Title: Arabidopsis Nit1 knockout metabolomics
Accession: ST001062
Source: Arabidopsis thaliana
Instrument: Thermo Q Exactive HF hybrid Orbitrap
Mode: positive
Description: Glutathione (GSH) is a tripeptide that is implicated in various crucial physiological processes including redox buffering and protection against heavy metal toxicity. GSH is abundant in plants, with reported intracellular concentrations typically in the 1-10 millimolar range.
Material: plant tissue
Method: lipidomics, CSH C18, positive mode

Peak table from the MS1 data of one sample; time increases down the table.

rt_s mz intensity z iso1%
210 214.074 4.2e5 - -
210 425.447 3.7e5 - -
210 796.550 3.8e6 1 53
210 806.535 1.2e6 1 54
210 383.331 8.9e5 1 29
210 877.488 6.8e5 1 40
210 461.399 6.5e5 - -
210 447.326 5.7e5 - -
210 181.122 5.4e5 - -
210 527.404 3.8e5 - -
210 774.565 2.5e6 1 40
210 298.311 1.1e6 - -
210 584.421 6.8e5 - -
210 307.227 6.7e5 - -
210 816.537 6.3e5 1 62
210 810.528 5.4e5 - -
211 764.532 4.2e6 1 46
211 593.457 3.6e6 1 40
211 557.421 3.2e6 1 40
211 783.566 2.7e6 1 54
211 335.258 2.3e6 - -
211 337.274 2.2e6 1 22
211 306.279 2.0e6 1 16
211 304.264 1.9e6 1 24
211 765.472 1.7e6 1 48
211 755.535 1.7e6 - -
211 787.454 1.6e6 1 50
211 720.498 1.4e6 1 49
211 794.535 1.3e6 1 49
211 366.264 1.1e6 1 21
211 763.516 7.8e5 - -
211 824.582 6.8e5 1 40
211 757.429 6.2e5 - -
211 854.555 4.0e5 - -
211 505.390 3.9e5 2 60
211 832.571 3.1e6 1 49
211 813.513 1.7e6 1 51
211 800.581 7.9e5 1 43
211 325.221 7.6e5 - -
211 728.487 6.9e5 - -
211 437.306 5.8e5 - -
211 368.426 5.3e5 1 37
212 312.326 2.5e6 1 26
212 483.377 4.4e5 - -
212 301.141 2.4e6 1 18
212 413.267 1.7e6 1 26
212 415.357 1.5e6 1 30
212 131.163 1.2e6 - -
212 780.482 4.6e5 - -
213 214.074 5.6e5 - -
213 758.499 4.6e5 1 42
213 187.623 1.5e6 - -
213 479.374 1.1e6 - -
213 187.629 1.1e6 - -
213 884.602 9.4e5 1 72
213 409.379 9.3e5 - -
213 770.533 9.1e5 1 56
213 187.874 6.8e5 - -
213 187.880 4.7e5 - -
213 857.611 4.4e5 - -
214 947.513 1.3e6 1 56
214 772.548 1.2e6 1 46
214 232.881 7.5e5 - -
214 729.494 4.6e5 - -
214 882.587 4.2e5 - -
214 232.888 4.0e5 - -
214 233.132 3.9e5 - -
214 420.773 3.5e5 - -
214 231.642 2.3e6 2 17
214 231.649 1.4e6 - -
214 231.893 1.2e6 - -
214 685.443 9.0e5 1 50
214 953.597 8.6e5 - -
214 231.900 7.7e5 - -
214 747.503 6.3e5 - -
214 335.258 2.7e6 1 20
214 954.616 2.4e6 1 56
214 307.227 2.1e6 1 16
214 567.442 1.6e6 1 34
214 441.797 5.5e5 - -
215 408.773 1.2e6 2 63
215 828.539 1.0e6 1 35
215 816.541 1.0e6 - -
215 782.534 8.8e5 1 51
215 364.358 1.7e6 1 25
215 788.545 7.9e5 1 40
215 970.613 4.4e5 - -
215 494.384 4.1e5 - -
215 854.555 4.0e5 - -
216 812.506 2.1e6 - -
216 700.493 6.3e5 - -
216 490.345 5.0e5 - -
216 643.433 3.7e5 - -
216 873.571 3.7e5 - -
216 975.566 3.6e5 - -
216 473.319 2.7e6 1 30
216 794.534 9.0e5 - -
216 324.326 7.4e5 1 34
216 280.264 5.9e5 - -
216 518.377 4.8e5 - -
216 560.423 4.4e5 - -
217 592.458 1.7e6 1 31
217 789.469 4.0e6 1 47
217 597.413 2.6e6 1 39
217 395.368 1.5e6 1 35
217 796.547 9.6e5 1 50
217 567.420 8.6e5 - -
217 812.545 5.7e5 1 37
217 756.554 5.3e5 1 34
217 1171.837 5.3e5 1 78
217 814.560 4.1e5 1 42
218 816.540 1.2e6 1 46
218 842.555 1.1e6 1 57
218 845.503 1.0e6 1 49
218 694.503 1.0e6 1 48
218 811.456 9.4e5 1 50
218 325.221 8.3e5 1 18
218 463.379 7.5e5 - -
218 840.542 7.5e5 1 48
218 385.347 6.1e5 - -
218 443.350 6.1e5 1 31
218 708.461 2.8e6 1 45
218 806.509 2.0e6 1 51
218 420.773 7.1e5 2 52
218 730.442 5.2e5 1 49
218 214.106 4.5e5 - -
218 259.148 4.4e5 - -
218 436.343 3.3e6 1 28
219 301.141 2.9e6 1 19
219 413.267 2.0e6 1 29
219 790.555 1.2e6 1 43
219 131.163 1.0e6 - -
219 583.437 7.2e5 1 39
219 685.466 6.3e5 - -
219 708.542 5.7e5 - -
219 783.444 3.6e5 1 47
219 680.511 1.4e6 1 44
219 804.540 7.2e5 1 43
219 849.452 4.4e5 1 47
220 545.457 2.6e6 1 42
220 822.514 2.0e6 1 44
220 827.470 1.5e6 1 40
220 794.532 1.5e6 1 40
220 688.493 1.4e6 1 41
220 805.487 9.6e5 - -
220 955.592 8.5e5 1 47
220 156.113 8.3e5 - -
220 479.374 4.8e5 1 28
220 828.539 4.1e5 - -
220 978.667 3.7e5 1 69
220 950.637 4.3e6 1 60
220 832.526 2.7e6 1 49
220 236.168 1.9e6 1 11
220 776.524 1.6e6 1 65
220 455.350 1.4e6 1 40
220 675.678 1.4e6 1 49
220 788.542 1.2e6 1 41
220 383.400 1.2e6 1 19
220 837.481 7.3e5 1 51
220 382.380 6.7e5 - -
220 476.329 6.0e5 - -
220 874.558 5.3e5 1 52
220 801.585 5.1e5 1 17
220 415.148 3.7e5 - -
220 397.347 3.6e5 - -
220 601.426 3.5e5 1 51
221 410.778 3.5e6 2 47
221 850.597 1.7e6 1 56
221 571.437 1.4e6 1 42
221 848.530 1.0e6 1 53
221 425.802 8.1e5 2 57
221 853.485 7.7e5 1 33
221 845.504 5.5e5 - -
221 771.446 5.3e5 1 50
221 381.299 4.6e5 - -
221 831.502 4.4e5 - -
221 653.417 4.0e5 1 41
221 774.565 4.4e6 1 46
221 571.473 1.1e6 1 41
221 796.546 8.1e5 1 48
222 786.573 2.5e6 1 37
222 952.599 9.1e5 - -
222 607.494 6.0e5 1 44
222 589.484 4.0e6 1 45
222 778.523 4.0e6 1 47
222 957.556 2.2e6 1 53
222 714.508 1.9e6 1 40
222 798.566 1.7e6 1 49
222 805.461 1.3e6 1 45
222 569.458 1.3e6 1 46
222 784.550 1.3e6 1 39
222 800.581 1.0e6 - -
222 782.538 1.0e6 1 47
222 200.074 6.4e5 - -
222 806.558 6.2e5 - -
222 741.472 5.6e5 - -
222 187.058 5.2e5 1 12
222 769.547 4.6e5 - -
222 754.500 4.2e5 1 50
222 816.575 3.8e5 1 70
